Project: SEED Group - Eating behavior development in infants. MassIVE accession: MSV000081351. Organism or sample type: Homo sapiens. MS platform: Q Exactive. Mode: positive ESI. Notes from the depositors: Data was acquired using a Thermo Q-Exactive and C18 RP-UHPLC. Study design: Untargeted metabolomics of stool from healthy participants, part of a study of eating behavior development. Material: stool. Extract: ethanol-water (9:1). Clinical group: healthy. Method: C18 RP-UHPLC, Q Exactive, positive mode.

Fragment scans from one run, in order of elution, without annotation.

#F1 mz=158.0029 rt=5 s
55.9349  6, 78.9972  11, 97.0076  42, 98.0964  5, 106.9919  51, 125.0025  100, 128.9507  8, 135.9454  4, 146.9613  4.

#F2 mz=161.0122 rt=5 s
56.9427  8, 56.9653  7, 72.9374  23, 84.9598  46, 90.9477  15, 102.9703  10, 113.9638  100, 114.1278  6, 131.9743  48, 138.0342  8.

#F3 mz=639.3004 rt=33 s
160.0281  30, 214.0749  43, 232.0854  15, 244.0853  84, 262.0957  100, 360.1330  63, 370.1173  24, 374.1485  46, 388.1277  37, 449.2170  16.

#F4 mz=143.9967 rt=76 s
56.9652  5, 71.0494  4, 84.9598  100, 98.0964  3, 99.0440  15, 102.9702  23, 120.9808  9, 127.0389  3.

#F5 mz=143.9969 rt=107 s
56.9652  4, 71.0494  4, 84.9597  100, 98.0964  3, 99.0440  14, 102.9702  23, 120.9808  9, 127.0389  3.

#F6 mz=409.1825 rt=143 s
163.0278  4, 189.0432  4, 207.0541  6, 233.0696  11, 251.0800  5, 259.0846  2, 277.0952  6, 321.1214  3, 365.1481  4, 409.1820  100.

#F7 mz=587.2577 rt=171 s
163.0277  18, 189.0432  16, 207.0540  32, 233.0695  55, 251.0799  25, 277.0952  43, 321.1216  17, 497.2263  9, 541.2527  100, 542.2565  9.

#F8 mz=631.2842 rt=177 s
163.0277  29, 189.0432  29, 207.0539  48, 233.0695  82, 251.0800  38, 277.0952  59, 321.1217  22, 365.1486  10, 585.2794  100, 586.2831  14.

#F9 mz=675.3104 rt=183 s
163.0278  38, 189.0433  30, 207.0540  66, 233.0697  100, 251.0801  52, 277.0954  67, 321.1216  21, 365.1483  14, 629.3060  92, 630.3100  11.

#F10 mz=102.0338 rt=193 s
56.9652  100, 70.0128  12, 79.0180  56, 88.0232  18.

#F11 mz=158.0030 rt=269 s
78.9972  9, 97.0076  43, 106.9920  46, 125.0025  100.

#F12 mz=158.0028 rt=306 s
78.9971  7, 97.0075  43, 106.9918  42, 125.0024  100.

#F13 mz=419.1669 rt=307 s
95.0836  4, 161.1324  5, 221.1536  8, 337.1117  5, 355.1241  6, 373.1354  52, 391.1462  100, 392.1496  7, 409.1567  12, 414.1616  6.

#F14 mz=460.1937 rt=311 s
337.1113  3, 373.1353  18, 391.1461  100, 392.1491  9, 396.1511  5, 409.1565  10, 414.1619  15.

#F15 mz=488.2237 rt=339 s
231.1743  4, 365.1431  5, 383.1553  5, 401.1668  37, 419.1775  100, 420.1806  9, 424.1828  4, 437.1878  10, 442.1931  11.

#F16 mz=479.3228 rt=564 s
56.0657  1, 98.9841  16, 108.0104  1, 124.9374  28, 142.9476  2, 251.7246  1, 311.1346  12, 413.7087  1, 479.3231  100.
